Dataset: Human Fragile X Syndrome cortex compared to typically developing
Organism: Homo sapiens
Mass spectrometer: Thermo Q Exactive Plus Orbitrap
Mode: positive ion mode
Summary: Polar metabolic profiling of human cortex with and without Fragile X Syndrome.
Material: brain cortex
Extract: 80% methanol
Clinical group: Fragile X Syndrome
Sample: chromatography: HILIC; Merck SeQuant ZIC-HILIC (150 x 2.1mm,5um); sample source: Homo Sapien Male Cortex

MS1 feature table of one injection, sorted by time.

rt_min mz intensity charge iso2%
10.21 766.620 1.5e5 - -
10.21 766.853 1.3e5 - -
10.21 148.097 1.1e5 - -
10.21 618.072 1.1e5 - -
10.21 171.138 9.6e4 - -
10.21 664.404 9.5e4 - -
10.21 475.202 7.0e4 - -
10.23 122.071 1.8e5 - -
10.23 365.068 1.4e5 - -
10.23 344.057 1.1e5 - -
10.23 210.197 1.1e5 - -
10.25 104.113 4.8e5 - -
10.25 352.117 2.9e5 - -
10.25 298.052 1.3e5 - -
10.30 152.057 2.4e5 - -
10.30 182.084 1.2e5 - -
10.30 171.100 1.0e5 - -
10.30 89.071 7.2e4 - -
10.33 265.111 3.5e5 - -
10.35 631.170 6.2e5 1 -
10.35 158.045 2.4e5 - -
10.35 225.016 2.2e5 - -
10.35 269.077 1.9e5 - -
10.35 207.005 1.4e5 - -
10.37 242.642 3.8e5 2 -
10.37 375.114 3.1e5 - -
10.37 127.039 2.9e5 - -
10.37 241.082 1.4e5 - -
10.37 89.060 8.9e4 - -
10.40 287.087 3.9e5 - -
10.40 283.019 3.3e5 - -
10.40 149.064 3.0e5 - -
10.40 449.077 2.9e5 - -
10.40 712.292 1.2e5 - -
10.40 621.067 1.1e5 - -
10.40 120.089 8.2e4 - -
10.40 350.228 7.4e4 - -
10.40 233.124 7.1e4 - -
10.40 316.284 6.6e4 - -
10.42 262.139 8.5e4 - -
10.42 159.149 8.4e4 - -
10.42 352.161 7.8e4 - -
10.42 243.074 6.3e4 - -
10.42 163.054 6.1e4 - -
10.45 140.995 9.2e4 - -
10.45 300.192 7.0e4 - -
10.45 164.128 6.9e4 - -
10.45 208.982 6.1e4 - -
10.47 243.026 2.8e5 - -
10.47 187.000 1.3e5 - -
10.47 203.140 1.1e5 - -
10.47 299.085 8.5e4 - -
10.47 143.154 6.6e4 - -
10.49 352.135 1.5e5 - -
10.49 94.066 1.2e5 - -
10.52 307.150 1.5e5 - -
10.52 336.140 1.3e5 - -
10.52 138.055 7.1e4 - -
10.52 204.087 5.0e4 - -
10.52 115.095 4.6e4 - -
10.54 291.082 2.4e5 - -
10.54 313.064 1.2e5 - -
10.54 432.368 8.4e4 - -
10.54 167.154 7.3e4 - -
10.54 265.008 6.8e4 - -
10.54 281.171 6.4e4 - -
10.54 428.275 5.5e4 - -
10.54 169.097 5.0e4 - -
10.57 144.066 3.1e5 - -
10.57 172.108 2.5e5 - -
10.57 560.182 2.0e5 - -
10.59 244.081 1.9e5 - -
10.59 284.074 1.5e5 - -
10.59 323.145 1.5e5 - -
10.59 158.129 1.3e5 - -
10.59 712.078 1.3e5 - -
10.59 247.140 1.2e5 - -
10.59 162.076 5.7e4 - -
10.62 203.142 1.4e5 - -
10.62 304.161 8.9e4 - -
10.62 112.095 7.8e4 - -
10.62 300.048 6.2e4 - -
10.62 241.180 5.7e4 - -
10.62 118.091 4.8e4 - -
10.64 204.147 2.4e5 - -
10.64 203.141 1.4e5 - -
10.64 766.777 1.2e5 - -
10.64 274.176 5.3e4 - -
10.64 258.181 4.8e4 - -
10.64 177.958 4.7e4 - -
10.66 134.118 7.6e4 - -
10.66 83.086 6.0e4 - -
10.66 83.015 5.9e4 - -
10.69 188.176 2.1e5 - -
10.69 305.001 5.4e4 - -
10.71 279.093 1.3e5 - -
10.71 260.197 4.8e4 - -
10.74 355.019 9.0e4 - -
10.74 711.935 7.3e4 - -
10.74 365.105 6.5e4 - -
